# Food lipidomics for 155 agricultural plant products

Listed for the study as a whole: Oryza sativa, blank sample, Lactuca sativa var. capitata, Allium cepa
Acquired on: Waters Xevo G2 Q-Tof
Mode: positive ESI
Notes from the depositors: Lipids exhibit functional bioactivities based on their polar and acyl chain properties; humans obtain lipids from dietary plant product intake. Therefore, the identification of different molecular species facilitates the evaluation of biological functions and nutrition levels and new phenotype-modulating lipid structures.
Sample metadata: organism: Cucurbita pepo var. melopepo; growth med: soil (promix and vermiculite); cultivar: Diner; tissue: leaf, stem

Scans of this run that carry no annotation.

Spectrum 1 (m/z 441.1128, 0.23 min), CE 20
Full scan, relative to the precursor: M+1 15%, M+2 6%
* 122.9240 -> 100
* 130.0304 -> 81
* 238.1149 -> 63

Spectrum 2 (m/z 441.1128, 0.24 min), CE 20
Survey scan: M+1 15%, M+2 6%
* 145.0045 -> 52
* 267.1492 -> 100
* 441.1185 -> 45

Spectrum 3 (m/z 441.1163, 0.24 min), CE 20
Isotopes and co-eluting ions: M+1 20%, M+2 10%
* 258.1167 -> 72
* 441.1206 -> 100

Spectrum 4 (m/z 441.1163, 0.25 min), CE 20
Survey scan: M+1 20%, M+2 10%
* 229.0694 -> 91
* 264.1104 -> 100

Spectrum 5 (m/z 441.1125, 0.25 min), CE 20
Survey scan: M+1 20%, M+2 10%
* 121.1046 -> 100
* 123.0737 -> 80
* 281.1159 -> 92
* 318.2840 -> 100
* 372.3444 -> 88

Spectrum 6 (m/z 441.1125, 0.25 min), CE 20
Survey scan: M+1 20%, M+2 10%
* 325.2754 -> 100

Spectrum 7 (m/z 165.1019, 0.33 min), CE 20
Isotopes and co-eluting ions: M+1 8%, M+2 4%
* 124.6655 -> 100

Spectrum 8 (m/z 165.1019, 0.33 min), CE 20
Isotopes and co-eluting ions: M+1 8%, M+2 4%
* 107.0574 -> 72
* 120.0394 -> 62
* 120.0490 -> 66
* 121.0292 -> 62
* 121.0389 -> 56
* 121.1058 -> 66
* 123.0612 -> 97
* 152.0621 -> 84
* 165.1032 -> 100

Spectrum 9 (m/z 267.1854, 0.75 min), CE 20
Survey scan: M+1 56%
* 106.0528 -> 7
* 107.0591 -> 17
* 107.0679 -> 6
* 118.0608 -> 7
* 118.0675 -> 6
* 119.0788 -> 9
* 139.0562 -> 16
* 156.0867 -> 15
* 166.0628 -> 100
* 167.0698 -> 23
* 168.0736 -> 11
* 169.0795 -> 24
* 182.0829 -> 33
* 183.0833 -> 18
* 183.0943 -> 22
* 183.1008 -> 9
* 184.0933 -> 70
* 184.1033 -> 63
* 185.0979 -> 28
* 185.1137 -> 8
* 210.1071 -> 15
* 211.1203 -> 19

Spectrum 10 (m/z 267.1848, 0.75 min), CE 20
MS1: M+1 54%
* 118.0622 -> 10
* 119.0612 -> 14
* 129.0671 -> 10
* 139.0584 -> 11
* 166.0614 -> 73
* 166.0702 -> 20
* 167.0697 -> 60
* 167.0754 -> 34
* 168.0676 -> 10
* 168.0804 -> 12
* 169.0860 -> 36
* 182.0847 -> 51
* 183.0891 -> 91
* 183.0961 -> 46
* 184.0923 -> 37
* 184.1003 -> 100
* 185.0939 -> 8
* 185.1026 -> 31
* 210.1134 -> 15
* 211.1201 -> 46
* 212.1284 -> 11
* 267.1836 -> 9

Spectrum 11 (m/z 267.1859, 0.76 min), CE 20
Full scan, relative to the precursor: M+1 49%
* 108.0628 -> 4
* 118.0643 -> 7
* 139.0480 -> 4
* 139.0623 -> 7
* 140.0579 -> 5
* 166.0644 -> 100
* 167.0729 -> 32
* 168.0770 -> 8
* 168.0856 -> 16
* 169.0912 -> 9
* 181.0772 -> 10
* 182.0784 -> 20
* 182.0890 -> 17
* 183.0861 -> 20
* 183.0939 -> 65
* 184.0984 -> 80
* 185.1090 -> 16
* 185.1173 -> 4
* 195.0962 -> 5
* 211.1193 -> 22
* 211.1371 -> 9
* 267.1844 -> 5

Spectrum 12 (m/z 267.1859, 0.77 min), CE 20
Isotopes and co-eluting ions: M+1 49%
* 107.0611 -> 7
* 129.0753 -> 6
* 141.0496 -> 5
* 166.0674 -> 45
* 167.0696 -> 13
* 167.0780 -> 10
* 168.0697 -> 8
* 169.0902 -> 6
* 181.0727 -> 4
* 182.0833 -> 22
* 183.0915 -> 28
* 184.0972 -> 100
* 185.1064 -> 21
* 210.1177 -> 4
* 211.1262 -> 19
* 212.1249 -> 6

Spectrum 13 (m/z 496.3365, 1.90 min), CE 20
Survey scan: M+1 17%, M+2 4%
* 104.1015 -> 14
* 104.1094 -> 57
* 125.0036 -> 13
* 166.0610 -> 5
* 184.0769 -> 100
* 184.1789 -> 7
* 185.0782 -> 4
* 478.3154 -> 13
* 496.3340 -> 11

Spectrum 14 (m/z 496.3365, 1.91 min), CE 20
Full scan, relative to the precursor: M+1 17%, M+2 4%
* 104.1097 -> 58
* 125.0066 -> 4
* 184.0752 -> 100
* 478.3365 -> 15
* 496.3336 -> 22

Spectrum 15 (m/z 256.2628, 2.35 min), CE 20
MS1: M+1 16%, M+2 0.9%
* 102.0847 -> 50
* 151.1096 -> 53
* 164.0997 -> 100

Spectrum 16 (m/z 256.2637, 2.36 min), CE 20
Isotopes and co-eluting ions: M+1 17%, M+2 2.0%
* 101.0595 -> 79
* 102.0937 -> 100
* 111.0777 -> 82
* 116.1106 -> 71
* 154.0728 -> 56
* 189.1317 -> 62

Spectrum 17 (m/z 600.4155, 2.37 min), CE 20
* 105.0734 -> 30
* 107.0868 -> 97
* 119.0862 -> 72
* 121.0639 -> 26
* 121.1015 -> 55
* 131.0885 -> 32
* 133.0998 -> 56
* 143.0868 -> 38
* 145.1024 -> 56
* 157.1022 -> 62
* 159.1199 -> 37
* 161.0938 -> 38
* 173.1372 -> 27
* 175.1465 -> 34
* 183.1151 -> 44
* 185.1296 -> 43
* 195.1173 -> 32
* 203.1399 -> 30
* 208.1143 -> 100
* 209.1307 -> 34
* 221.1544 -> 27
* 250.1768 -> 42

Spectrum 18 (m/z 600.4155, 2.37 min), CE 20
* 105.0721 -> 40
* 107.0847 -> 38
* 109.0677 -> 35
* 109.0931 -> 56
* 109.1056 -> 41
* 121.1004 -> 38
* 133.1003 -> 52
* 145.1020 -> 70
* 147.1171 -> 40
* 149.0938 -> 38
* 157.1024 -> 70
* 167.1046 -> 33
* 169.0984 -> 39
* 171.1223 -> 100
* 173.1315 -> 35
* 195.1195 -> 77
* 197.1348 -> 45
* 203.1469 -> 37
* 210.0925 -> 45
* 221.1279 -> 41
* 221.1519 -> 43
* 235.1521 -> 34

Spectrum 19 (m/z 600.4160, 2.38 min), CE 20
* 105.0686 -> 33
* 107.0868 -> 32
* 121.1007 -> 100
* 131.0831 -> 57
* 133.0994 -> 58
* 135.1168 -> 67
* 144.0463 -> 67
* 145.1008 -> 69
* 157.1010 -> 52
* 167.1089 -> 34
* 171.1164 -> 65
* 173.1397 -> 62
* 175.1489 -> 41
* 177.1235 -> 43
* 183.1221 -> 37
* 199.1442 -> 36
* 207.1068 -> 55
* 209.1295 -> 48
* 223.1457 -> 36
* 233.1520 -> 37
* 255.1715 -> 34
* 269.1172 -> 35

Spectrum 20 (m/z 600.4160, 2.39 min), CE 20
* 107.0824 -> 56
* 119.0866 -> 54
* 121.1038 -> 100
* 131.0894 -> 35
* 133.1014 -> 52
* 145.0967 -> 38
* 149.0963 -> 42
* 157.1047 -> 48
* 159.1178 -> 52
* 161.0977 -> 34
* 167.1082 -> 56
* 171.1175 -> 34
* 173.1341 -> 37
* 195.1168 -> 36
* 197.1355 -> 87
* 209.1337 -> 32
* 211.1422 -> 30
* 223.1514 -> 44
* 233.1574 -> 35
* 263.1816 -> 32
* 271.1997 -> 36
* 282.1851 -> 51

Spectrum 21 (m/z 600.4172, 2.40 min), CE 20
* 105.0709 -> 35
* 107.0836 -> 59
* 109.1004 -> 53
* 119.0869 -> 68
* 121.1007 -> 68
* 131.0844 -> 67
* 133.1061 -> 34
* 143.0850 -> 37
* 145.1035 -> 100
* 147.1178 -> 35
* 157.0992 -> 59
* 157.1065 -> 49
* 159.1164 -> 80
* 165.0920 -> 34
* 167.1103 -> 81
* 171.1145 -> 43
* 173.1345 -> 40
* 197.1325 -> 36
* 201.1171 -> 62
* 209.1376 -> 40
* 233.1549 -> 60
* 255.1759 -> 41

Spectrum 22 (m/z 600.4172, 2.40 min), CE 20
* 107.0867 -> 75
* 109.1009 -> 50
* 119.0845 -> 54
* 121.1009 -> 69
* 123.0807 -> 56
* 133.1026 -> 78
* 143.0856 -> 45
* 145.1012 -> 75
* 155.1042 -> 66
* 157.1000 -> 74
* 159.1142 -> 53
* 161.1324 -> 46
* 167.1094 -> 66
* 171.1176 -> 100
* 183.1161 -> 39
* 185.1295 -> 46
* 197.1353 -> 71
* 221.1563 -> 38
* 223.1436 -> 39
* 233.1554 -> 70
* 255.1700 -> 51
* 260.1513 -> 65

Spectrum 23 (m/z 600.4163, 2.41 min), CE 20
* 107.0858 -> 39
* 119.0852 -> 100
* 121.1025 -> 34
* 131.0843 -> 35
* 133.1051 -> 34
* 142.0760 -> 25
* 145.1007 -> 43
* 147.1182 -> 26
* 157.1024 -> 55
* 159.1208 -> 32
* 167.1073 -> 57
* 169.0997 -> 25
* 171.1202 -> 56
* 175.1128 -> 23
* 183.1160 -> 20
* 185.1271 -> 37
* 197.1325 -> 27
* 209.1327 -> 26
* 211.1470 -> 27
* 221.1359 -> 47
* 223.1486 -> 23
* 233.1555 -> 31

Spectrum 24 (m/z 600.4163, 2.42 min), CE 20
* 105.0682 -> 44
* 107.0862 -> 71
* 109.0995 -> 52
* 119.0868 -> 88
* 121.1034 -> 100
* 131.0858 -> 52
* 133.1008 -> 45
* 145.1010 -> 86
* 149.0936 -> 56
* 157.1036 -> 81
* 159.1084 -> 40
* 159.1212 -> 41
* 167.1088 -> 95
* 173.1337 -> 63
* 183.1101 -> 42
* 185.1299 -> 71
* 197.1362 -> 45
* 209.1360 -> 69
* 227.1543 -> 39
* 229.1520 -> 56
* 233.1253 -> 65
* 233.1553 -> 45

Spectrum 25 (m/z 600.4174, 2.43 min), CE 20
* 105.0692 -> 70
* 107.0852 -> 64
* 109.1025 -> 59
* 119.0863 -> 87
* 121.1010 -> 70
* 131.0807 -> 50
* 145.0998 -> 69
* 159.1143 -> 99
* 161.0947 -> 78
* 167.1074 -> 73
* 171.1129 -> 81
* 173.1300 -> 73
* 183.1167 -> 49
* 195.1160 -> 51
* 197.1366 -> 65
* 209.1360 -> 53
* 215.1392 -> 61
* 221.1506 -> 66
* 233.1383 -> 100
* 249.1552 -> 65
* 259.1454 -> 57
* 263.1473 -> 54

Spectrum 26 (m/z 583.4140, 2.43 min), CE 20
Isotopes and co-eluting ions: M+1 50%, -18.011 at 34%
* 119.0914 -> 20
* 135.0801 -> 24
* 139.0627 -> 18
* 143.0884 -> 29
* 145.1022 -> 31
* 147.1149 -> 26
* 157.1041 -> 37
* 159.1193 -> 19
* 167.0823 -> 19
* 167.1039 -> 23
* 180.0936 -> 22
* 191.1411 -> 83
* 200.1210 -> 20
* 209.1386 -> 18
* 221.1308 -> 28
* 221.1582 -> 20
* 223.1476 -> 52
* 233.1353 -> 20
* 283.1891 -> 32
* 322.2445 -> 38
* 565.3839 -> 21
* 583.4219 -> 100

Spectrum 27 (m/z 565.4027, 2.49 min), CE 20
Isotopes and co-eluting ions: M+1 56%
* 105.0708 -> 35
* 131.0839 -> 38
* 131.0889 -> 19
* 133.1001 -> 21
* 145.1035 -> 50
* 157.0856 -> 16
* 157.1025 -> 59
* 169.1125 -> 13
* 173.1328 -> 17
* 177.0909 -> 12
* 181.1167 -> 19
* 184.0747 -> 100
* 186.1310 -> 16
* 194.1069 -> 14
* 208.1272 -> 25
* 208.9252 -> 12
* 209.1236 -> 15
* 221.1608 -> 23
* 268.1142 -> 12
* 274.1810 -> 58
* 315.2118 -> 11
* 397.2303 -> 30

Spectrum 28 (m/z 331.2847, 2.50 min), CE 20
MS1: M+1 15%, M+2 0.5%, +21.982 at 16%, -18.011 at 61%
* 109.0957 -> 36
* 114.0783 -> 78
* 123.1279 -> 100
* 149.9338 -> 36
* 151.1475 -> 94
* 212.1975 -> 66
* 270.2775 -> 44
* 275.1838 -> 56
* 313.2809 -> 48
* 318.1217 -> 46

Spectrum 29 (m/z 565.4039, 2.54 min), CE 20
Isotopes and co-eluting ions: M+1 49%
* 119.0894 -> 29
* 121.1020 -> 22
* 123.1081 -> 34
* 123.1156 -> 27
* 125.0657 -> 23
* 135.1151 -> 40
* 142.0789 -> 26
* 145.1008 -> 29
* 167.1055 -> 43
* 169.1049 -> 65
* 173.1329 -> 25
* 175.1532 -> 31
* 184.0749 -> 100
* 195.1174 -> 39
* 197.1371 -> 41
* 199.1456 -> 29
* 221.1467 -> 49
* 238.1455 -> 25
* 273.1716 -> 26
* 355.2231 -> 21
* 547.4111 -> 83
* 565.3988 -> 48

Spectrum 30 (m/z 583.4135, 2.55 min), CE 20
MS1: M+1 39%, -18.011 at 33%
* 105.0673 -> 32
* 107.0853 -> 23
* 119.0829 -> 50
* 121.0968 -> 34
* 121.1067 -> 20
* 131.0858 -> 31
* 145.1046 -> 38
* 147.1139 -> 21
* 157.1008 -> 69
* 167.1096 -> 23
* 169.1037 -> 34
* 171.1168 -> 37
* 183.1122 -> 21
* 197.1344 -> 19
* 207.1038 -> 19
* 209.1372 -> 18
* 221.1582 -> 36
* 223.1527 -> 25
* 233.1320 -> 24
* 249.1684 -> 20
* 335.2303 -> 54
* 583.4061 -> 100

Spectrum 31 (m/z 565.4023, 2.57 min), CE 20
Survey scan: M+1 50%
* 105.0707 -> 40
* 119.0883 -> 100
* 121.1031 -> 78
* 125.0962 -> 27
* 133.0976 -> 31
* 145.0977 -> 42
* 165.0927 -> 60
* 167.0101 -> 20
* 167.1039 -> 31
* 168.0942 -> 20
* 169.0984 -> 32
* 171.1153 -> 27
* 173.1281 -> 49
* 184.0715 -> 96
* 207.1136 -> 44
* 209.1289 -> 44
* 273.1545 -> 37
* 286.1683 -> 31
* 395.2727 -> 21
* 433.7424 -> 47
* 473.3557 -> 21
* 534.3980 -> 24

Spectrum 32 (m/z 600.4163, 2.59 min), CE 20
* 107.0853 -> 49
* 119.0854 -> 56
* 121.1003 -> 69
* 133.1044 -> 39
* 143.0909 -> 34
* 145.1007 -> 69
* 147.1155 -> 61
* 157.0977 -> 49
* 157.1065 -> 40
* 158.1060 -> 41
* 159.1190 -> 63
* 167.1058 -> 73
* 171.1169 -> 100
* 175.1505 -> 48
* 183.1183 -> 62
* 195.1198 -> 49
* 196.1086 -> 42
* 197.1390 -> 40
* 215.1445 -> 37
* 221.1532 -> 77
* 235.1500 -> 57
* 255.1722 -> 36

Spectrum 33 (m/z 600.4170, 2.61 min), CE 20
* 105.0713 -> 45
* 107.0850 -> 78
* 119.0814 -> 63
* 121.1024 -> 68
* 133.0969 -> 32
* 143.0848 -> 34
* 145.1018 -> 45
* 147.0814 -> 31
* 157.1041 -> 42
* 159.1163 -> 68
* 167.1054 -> 44
* 169.1037 -> 41
* 183.1144 -> 44
* 191.1453 -> 32
* 199.1476 -> 42
* 203.1424 -> 36
* 209.1322 -> 58
* 221.1522 -> 49
* 233.1487 -> 36
* 255.1772 -> 38
* 270.1906 -> 32
* 329.2662 -> 100

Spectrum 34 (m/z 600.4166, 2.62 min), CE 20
* 105.0665 -> 33
* 107.0891 -> 53
* 119.0883 -> 23
* 121.0981 -> 36
* 123.0786 -> 25
* 135.1169 -> 26
* 145.1060 -> 100
* 157.1002 -> 59
* 159.1128 -> 55
* 161.0932 -> 30
* 165.0868 -> 46
* 171.1143 -> 50
* 173.1288 -> 37
* 183.1145 -> 27
* 185.1307 -> 47
* 203.1453 -> 26
* 209.1363 -> 26
* 225.1565 -> 40
* 233.1541 -> 25
* 255.1788 -> 36
* 299.1947 -> 52
* 333.2229 -> 23

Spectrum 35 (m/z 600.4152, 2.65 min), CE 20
* 107.0851 -> 43
* 119.0847 -> 64
* 121.1013 -> 31
* 131.0871 -> 35
* 133.1013 -> 57
* 135.1183 -> 36
* 143.0888 -> 40
* 145.1012 -> 100
* 147.1126 -> 25
* 157.1012 -> 67
* 158.1122 -> 28
* 159.1157 -> 41
* 165.0884 -> 32
* 171.1204 -> 50
* 185.1284 -> 26
* 195.1177 -> 35
* 197.1306 -> 29
* 209.1330 -> 31
* 221.1411 -> 33
* 221.1573 -> 66
* 237.1687 -> 28
* 285.1871 -> 26

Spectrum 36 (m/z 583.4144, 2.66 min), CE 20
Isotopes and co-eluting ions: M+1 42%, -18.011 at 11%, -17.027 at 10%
* 119.0869 -> 45
* 121.1025 -> 24
* 123.1191 -> 18
* 135.1165 -> 17
* 143.0853 -> 24
* 145.1006 -> 39
* 171.1157 -> 32
* 183.1150 -> 17
* 186.1314 -> 24
* 187.1494 -> 17
* 203.1435 -> 18
* 209.1367 -> 18
* 221.1439 -> 29
* 232.1279 -> 16
* 235.1636 -> 31
* 255.1212 -> 16
* 274.1635 -> 21
* 285.2658 -> 20
* 491.3509 -> 21
* 492.3428 -> 17
* 565.3899 -> 23
* 583.4224 -> 100

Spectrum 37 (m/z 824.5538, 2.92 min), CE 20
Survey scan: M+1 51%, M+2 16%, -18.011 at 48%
* 111.0505 -> 16
* 119.0825 -> 10
* 119.0913 -> 12
* 121.1016 -> 12
* 143.0844 -> 14
* 161.1348 -> 10
* 173.1321 -> 17
* 175.1455 -> 13
* 184.0673 -> 11
* 259.2087 -> 38
* 261.2126 -> 16
* 333.2304 -> 22
* 335.2599 -> 100
* 336.2560 -> 16
* 349.2382 -> 14
* 379.2092 -> 13
* 490.3640 -> 11
* 529.3908 -> 30
* 569.4142 -> 11
* 611.4669 -> 49
* 612.4594 -> 16
* 612.4946 -> 14

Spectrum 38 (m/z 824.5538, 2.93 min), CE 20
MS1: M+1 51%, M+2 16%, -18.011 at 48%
* 107.0842 -> 10
* 111.0756 -> 9
* 159.1140 -> 14
* 229.1264 -> 8
* 259.2018 -> 9
* 261.2000 -> 10
* 333.2401 -> 15
* 334.2424 -> 8
* 335.2528 -> 100
* 335.2688 -> 22
* 336.2692 -> 17
* 337.2597 -> 8
* 349.2220 -> 14
* 405.2446 -> 13
* 489.3561 -> 9
* 529.3812 -> 22
* 593.4608 -> 12
* 595.4925 -> 17
* 609.4562 -> 9
* 611.4479 -> 51
* 611.4709 -> 35
* 612.4599 -> 18

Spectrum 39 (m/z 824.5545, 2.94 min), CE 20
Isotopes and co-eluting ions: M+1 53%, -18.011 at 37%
* 111.0420 -> 14
* 119.0854 -> 19
* 121.1007 -> 13
* 147.1187 -> 19
* 157.1050 -> 42
* 197.1369 -> 13
* 259.1975 -> 14
* 259.2095 -> 22
* 275.1952 -> 19
* 333.2445 -> 61
* 335.2547 -> 100
* 336.2456 -> 25
* 336.2662 -> 31
* 349.2396 -> 27
* 489.3591 -> 23
* 490.3838 -> 18
* 529.3989 -> 46
* 569.4297 -> 15
* 595.4027 -> 49
* 611.4688 -> 67
* 612.4825 -> 15
* 755.5073 -> 20

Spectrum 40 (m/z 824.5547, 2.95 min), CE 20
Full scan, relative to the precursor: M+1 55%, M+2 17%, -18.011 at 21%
* 109.0990 -> 34
* 121.1042 -> 22
* 133.1054 -> 12
* 147.1158 -> 14
* 149.1066 -> 12
* 159.1211 -> 17
* 184.0728 -> 13
* 199.1404 -> 21
* 259.2038 -> 21
* 275.2067 -> 13
* 296.1731 -> 22
* 333.2453 -> 18
* 335.2519 -> 100
* 336.2763 -> 14
* 349.2303 -> 12
* 489.2928 -> 13
* 489.3585 -> 14
* 529.3906 -> 25
* 609.4555 -> 16
* 611.4480 -> 68
* 611.4905 -> 21
* 615.3954 -> 21

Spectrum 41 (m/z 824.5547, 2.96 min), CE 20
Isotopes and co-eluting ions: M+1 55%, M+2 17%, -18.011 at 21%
* 107.0832 -> 19
* 119.0822 -> 13
* 123.1192 -> 19
* 133.0990 -> 10
* 135.1127 -> 16
* 175.1484 -> 13
* 184.0737 -> 21
* 245.2188 -> 14
* 259.2082 -> 30
* 261.2157 -> 16
* 275.1993 -> 13
* 335.1919 -> 20
* 335.2565 -> 100
* 336.2632 -> 25
* 349.2347 -> 13
* 350.2441 -> 17
* 489.3683 -> 12
* 530.4005 -> 11
* 569.4308 -> 14
* 609.4317 -> 15
* 611.4612 -> 41
* 612.4694 -> 16

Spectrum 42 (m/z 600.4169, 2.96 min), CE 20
* 105.0682 -> 21
* 105.0784 -> 26
* 107.0853 -> 42
* 119.0876 -> 20
* 121.1041 -> 67
* 129.0806 -> 19
* 145.1002 -> 29
* 146.0992 -> 19
* 163.1078 -> 69
* 165.0853 -> 23
* 175.1489 -> 24
* 179.0970 -> 21
* 181.1022 -> 20
* 181.1191 -> 56
* 185.1311 -> 72
* 208.1467 -> 72
* 213.1671 -> 21
* 221.1521 -> 100
* 235.1543 -> 25
* 287.1955 -> 31
* 333.1948 -> 20
* 506.3109 -> 28

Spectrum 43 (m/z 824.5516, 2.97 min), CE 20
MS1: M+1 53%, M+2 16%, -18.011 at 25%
* 107.0831 -> 28
* 109.1040 -> 35
* 133.0925 -> 21
* 133.1028 -> 20
* 135.1190 -> 18
* 184.0631 -> 21
* 184.0790 -> 18
* 239.1840 -> 19
* 242.2024 -> 31
* 259.1999 -> 39
* 259.2216 -> 17
* 333.2485 -> 19
* 335.2543 -> 100
* 335.2853 -> 16
* 336.2679 -> 25
* 497.4493 -> 22
* 529.3976 -> 28
* 530.3891 -> 37
* 531.4024 -> 17
* 611.4722 -> 56
* 612.4949 -> 20
* 788.5671 -> 21

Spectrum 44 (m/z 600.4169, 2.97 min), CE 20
* 109.1022 -> 48
* 119.0841 -> 33
* 121.1002 -> 39
* 133.0994 -> 49
* 143.0888 -> 37
* 145.1033 -> 75
* 157.1025 -> 49
* 159.1138 -> 46
* 165.0852 -> 33
* 165.0943 -> 57
* 171.1150 -> 34
* 175.1098 -> 40
* 181.1181 -> 41
* 182.1106 -> 73
* 183.1175 -> 56
* 185.1299 -> 44
* 186.0939 -> 54
* 203.1339 -> 100
* 221.1505 -> 82
* 227.1338 -> 48
* 277.3372 -> 80
* 325.2030 -> 39

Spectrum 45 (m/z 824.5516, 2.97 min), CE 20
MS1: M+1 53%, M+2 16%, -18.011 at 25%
* 107.0899 -> 14
* 133.0997 -> 13
* 135.1151 -> 13
* 147.1182 -> 19
* 159.1232 -> 23
* 172.1176 -> 35
* 184.0739 -> 32
* 241.1925 -> 23
* 259.1844 -> 32
* 269.1711 -> 15
* 333.2400 -> 26
* 335.2618 -> 75
* 336.2664 -> 23
* 337.2852 -> 19
* 349.2396 -> 21
* 350.2462 -> 12
* 489.3639 -> 27
* 489.3823 -> 18
* 529.3868 -> 20
* 611.4661 -> 100
* 612.4520 -> 14
* 788.5274 -> 17

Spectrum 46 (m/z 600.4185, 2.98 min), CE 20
* 107.0858 -> 36
* 109.0958 -> 35
* 119.0857 -> 35
* 121.1012 -> 30
* 133.0993 -> 51
* 143.0853 -> 53
* 145.0976 -> 29
* 145.1051 -> 32
* 157.1061 -> 32
* 159.0826 -> 31
* 160.0876 -> 29
* 165.0917 -> 35
* 183.1141 -> 43
* 184.1270 -> 29
* 197.1424 -> 30
* 203.1450 -> 29
* 221.1567 -> 100
* 225.1330 -> 45
* 225.1663 -> 28
* 261.1620 -> 34
* 352.2375 -> 34
* 356.2202 -> 35

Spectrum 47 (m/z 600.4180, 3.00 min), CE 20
* 107.0865 -> 58
* 109.0945 -> 76
* 119.0867 -> 44
* 121.0981 -> 68
* 123.0818 -> 44
* 137.0990 -> 40
* 145.1022 -> 77
* 147.1142 -> 33
* 157.1007 -> 47
* 158.1053 -> 40
* 159.1157 -> 72
* 165.0892 -> 46
* 171.1154 -> 47
* 173.1357 -> 37
* 185.1331 -> 35
* 209.1363 -> 47
* 211.1468 -> 56
* 221.1534 -> 100
* 223.1476 -> 35
* 239.1824 -> 48
* 299.1895 -> 31
* 369.2665 -> 46

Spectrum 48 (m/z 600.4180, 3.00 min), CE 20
* 105.0711 -> 19
* 107.0831 -> 24
* 119.0825 -> 33
* 121.1012 -> 47
* 131.0886 -> 42
* 133.1025 -> 42
* 145.1022 -> 75
* 155.1064 -> 26
* 157.1038 -> 21
* 159.1175 -> 64
* 160.0886 -> 19
* 165.0896 -> 80
* 171.1159 -> 69
* 172.1202 -> 36
* 173.1308 -> 25
* 197.1338 -> 37
* 209.1325 -> 21
* 211.1469 -> 27
* 215.1759 -> 20
* 221.1548 -> 100
* 222.1661 -> 23
* 263.1640 -> 22

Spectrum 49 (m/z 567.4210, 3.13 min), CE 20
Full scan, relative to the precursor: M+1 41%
* 105.0670 -> 20
* 109.1022 -> 20
* 119.0836 -> 39
* 133.0992 -> 23
* 135.1169 -> 21
* 145.1012 -> 14
* 146.1032 -> 15
* 147.0814 -> 21
* 157.0946 -> 25
* 163.1074 -> 17
* 165.0919 -> 31
* 169.1051 -> 24
* 183.1167 -> 17
* 184.0694 -> 43
* 185.1277 -> 25
* 197.1335 -> 17
* 198.1382 -> 14
* 203.1476 -> 36
* 221.1498 -> 100
* 223.1458 -> 16
* 512.3647 -> 20
* 512.7936 -> 17

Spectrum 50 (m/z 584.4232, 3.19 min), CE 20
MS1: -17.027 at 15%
* 107.0835 -> 19
* 119.0870 -> 31
* 133.0926 -> 27
* 133.1037 -> 17
* 135.1160 -> 19
* 137.1004 -> 21
* 143.1245 -> 100
* 145.0999 -> 57
* 147.1165 -> 43
* 157.0981 -> 17
* 157.1091 -> 22
* 161.0951 -> 22
* 167.1130 -> 59
* 171.1167 -> 27
* 173.1364 -> 22
* 183.1170 -> 25
* 185.1305 -> 47
* 221.1552 -> 40
* 287.1869 -> 21
* 353.2668 -> 19
* 366.0465 -> 23
* 504.3655 -> 18

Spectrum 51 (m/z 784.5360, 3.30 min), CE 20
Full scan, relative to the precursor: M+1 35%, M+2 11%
* 107.0899 -> 8
* 133.1008 -> 8
* 227.1878 -> 14
* 318.2540 -> 9
* 331.2527 -> 11
* 332.2647 -> 7
* 387.2796 -> 12
* 387.2971 -> 46
* 388.2970 -> 17
* 489.2712 -> 8
* 595.4172 -> 8
* 595.4535 -> 100
* 595.4856 -> 72
* 596.4385 -> 14
* 596.4656 -> 33
* 596.4941 -> 22
* 643.5291 -> 58
* 643.5552 -> 21
* 644.5150 -> 16
* 644.5427 -> 12
* 645.5070 -> 20
* 653.9610 -> 17

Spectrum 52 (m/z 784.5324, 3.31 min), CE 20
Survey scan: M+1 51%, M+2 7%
* 107.0877 -> 7
* 121.0962 -> 8
* 139.1047 -> 6
* 175.1492 -> 9
* 189.1631 -> 7
* 289.2203 -> 8
* 304.2740 -> 33
* 319.2286 -> 6
* 331.2655 -> 17
* 387.2931 -> 79
* 388.2934 -> 31
* 595.4602 -> 91
* 595.4879 -> 100
* 596.4572 -> 22
* 596.4822 -> 42
* 597.4517 -> 8
* 597.4877 -> 11
* 643.5062 -> 12
* 643.5357 -> 36
* 644.5341 -> 22
* 741.5080 -> 6
* 784.5286 -> 6

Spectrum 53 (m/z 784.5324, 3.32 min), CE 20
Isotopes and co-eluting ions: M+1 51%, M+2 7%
* 121.1002 -> 5
* 135.1142 -> 7
* 175.1488 -> 6
* 215.1607 -> 9
* 239.2452 -> 6
* 331.2571 -> 17
* 335.2682 -> 5
* 387.2839 -> 14
* 387.3062 -> 7
* 388.2839 -> 10
* 388.2996 -> 9
* 405.3124 -> 6
* 593.4322 -> 5
* 595.4758 -> 100
* 596.4727 -> 61
* 597.4725 -> 9
* 598.4702 -> 6
* 643.4929 -> 12
* 643.5318 -> 61
* 644.5336 -> 26
* 645.5408 -> 10
* 784.5239 -> 6

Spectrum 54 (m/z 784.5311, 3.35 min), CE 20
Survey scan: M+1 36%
* 145.1029 -> 8
* 147.0970 -> 7
* 165.1213 -> 7
* 175.1499 -> 16
* 289.2161 -> 17
* 313.2714 -> 10
* 331.2646 -> 22
* 332.2683 -> 10
* 369.2809 -> 9
* 387.2886 -> 64
* 388.2875 -> 16
* 595.4045 -> 7
* 595.4695 -> 67
* 596.4669 -> 29
* 596.4901 -> 27
* 643.5249 -> 100
* 643.5502 -> 30
* 644.5306 -> 53
* 644.5531 -> 19
* 645.4946 -> 18
* 645.5486 -> 10
* 687.6014 -> 8

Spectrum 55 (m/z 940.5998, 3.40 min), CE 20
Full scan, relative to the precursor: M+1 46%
* 161.1375 -> 9
* 165.1224 -> 9
* 242.1867 -> 12
* 247.2001 -> 24
* 248.1921 -> 13
* 261.2213 -> 15
* 321.2477 -> 41
* 322.2468 -> 28
* 323.2504 -> 9
* 335.2593 -> 51
* 349.2774 -> 11
* 491.1869 -> 9
* 529.3901 -> 11
* 556.1965 -> 12
* 556.2261 -> 43
* 569.1951 -> 19
* 581.4071 -> 14
* 599.4624 -> 100
* 600.4359 -> 13
* 600.4743 -> 21
* 629.2243 -> 54
* 630.1994 -> 12

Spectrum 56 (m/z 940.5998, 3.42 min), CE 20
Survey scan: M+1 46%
* 109.0985 -> 100
* 319.2162 -> 34
* 321.2516 -> 54
* 322.2521 -> 30
* 333.2347 -> 22
* 335.1742 -> 18
* 335.2566 -> 25
* 336.2637 -> 66
* 337.2722 -> 17
* 483.3165 -> 17
* 556.1374 -> 20
* 556.1801 -> 66
* 556.2145 -> 29
* 557.1840 -> 41
* 558.2200 -> 18
* 581.4562 -> 26
* 595.4888 -> 21
* 599.4739 -> 52
* 601.4764 -> 25
* 602.5036 -> 20
* 629.2038 -> 37
* 629.2430 -> 63

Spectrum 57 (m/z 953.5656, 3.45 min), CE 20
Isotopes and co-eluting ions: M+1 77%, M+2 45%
* 556.1983 -> 49
* 557.1832 -> 16
* 557.2072 -> 12
* 558.1858 -> 11
* 558.2167 -> 8
* 629.2288 -> 100
* 630.2269 -> 53
* 631.1954 -> 7
* 631.2288 -> 21
* 632.2289 -> 6
* 675.2608 -> 4
* 953.5665 -> 46

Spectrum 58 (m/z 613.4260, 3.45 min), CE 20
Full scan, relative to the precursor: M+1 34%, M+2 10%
* 105.0699 -> 42
* 109.1015 -> 27
* 119.0824 -> 100
* 121.1060 -> 36
* 123.1133 -> 22
* 133.1002 -> 48
* 135.1191 -> 25
* 145.0998 -> 31
* 147.1168 -> 38
* 157.0954 -> 42
* 159.1160 -> 23
* 170.1090 -> 21
* 171.1107 -> 26
* 173.1371 -> 25
* 184.1210 -> 17
* 187.1468 -> 21
* 197.1304 -> 33
* 199.1531 -> 16
* 203.1331 -> 16
* 209.1391 -> 16
* 259.1383 -> 27
* 343.2174 -> 17

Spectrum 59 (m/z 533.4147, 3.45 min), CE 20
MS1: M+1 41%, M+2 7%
* 105.0685 -> 55
* 109.1072 -> 66
* 121.1022 -> 46
* 128.0571 -> 56
* 133.1045 -> 47
* 145.1006 -> 71
* 157.0991 -> 37
* 159.1106 -> 37
* 159.1189 -> 40
* 182.1182 -> 50
* 197.1406 -> 33
* 200.9415 -> 42
* 211.1512 -> 69
* 275.1454 -> 74
* 275.1796 -> 82
* 289.1978 -> 55
* 299.1814 -> 42
* 323.1908 -> 38
* 389.2614 -> 43
* 428.3501 -> 37
* 435.3132 -> 100
* 451.3534 -> 36

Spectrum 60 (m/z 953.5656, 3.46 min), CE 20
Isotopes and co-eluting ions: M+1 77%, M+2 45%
* 259.2021 -> 6
* 261.2168 -> 8
* 335.2564 -> 32
* 335.2710 -> 9
* 336.2585 -> 6
* 337.2696 -> 5
* 503.3733 -> 4
* 556.1974 -> 47
* 556.2177 -> 18
* 557.1965 -> 23
* 558.1965 -> 7
* 595.4698 -> 11
* 613.4875 -> 22
* 614.4899 -> 13
* 629.2250 -> 100
* 630.2277 -> 50
* 631.2139 -> 8
* 631.2411 -> 9
* 675.2604 -> 6
* 953.5663 -> 35

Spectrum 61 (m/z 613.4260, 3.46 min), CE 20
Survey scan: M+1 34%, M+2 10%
* 105.0718 -> 30
* 121.1049 -> 26
* 131.0828 -> 28
* 133.0952 -> 50
* 135.1148 -> 44
* 145.1017 -> 55
* 147.1128 -> 37
* 147.1201 -> 24
* 157.0898 -> 41
* 159.1146 -> 100
* 159.1228 -> 38
* 171.1190 -> 27
* 175.1432 -> 28
* 175.1521 -> 26
* 185.1309 -> 30
* 195.1113 -> 27
* 197.1403 -> 36
* 199.1518 -> 37
* 200.1544 -> 26
* 221.1310 -> 26
* 235.1521 -> 25
* 295.2109 -> 32

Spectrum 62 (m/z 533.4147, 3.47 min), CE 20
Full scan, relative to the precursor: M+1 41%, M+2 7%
* 121.1061 -> 14
* 123.1182 -> 14
* 135.1165 -> 39
* 171.1153 -> 12
* 173.1296 -> 12
* 175.1536 -> 13
* 185.1303 -> 12
* 187.1520 -> 15
* 197.1369 -> 17
* 210.1374 -> 14
* 213.1677 -> 18
* 226.1685 -> 16
* 237.1685 -> 18
* 245.1130 -> 55
* 245.1344 -> 12
* 271.1485 -> 15
* 330.2356 -> 36
* 360.2671 -> 16
* 412.3127 -> 14
* 422.2845 -> 15
* 464.3493 -> 12
* 533.4226 -> 100

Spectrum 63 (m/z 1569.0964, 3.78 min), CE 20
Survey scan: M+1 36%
* 261.2203 -> 5
* 333.2435 -> 5
* 335.2578 -> 38
* 336.2606 -> 10
* 337.2717 -> 10
* 595.4692 -> 15
* 596.4775 -> 8
* 613.4818 -> 100
* 614.4860 -> 62
* 615.4911 -> 13
* 792.5624 -> 77
* 793.5655 -> 56
* 794.5693 -> 19
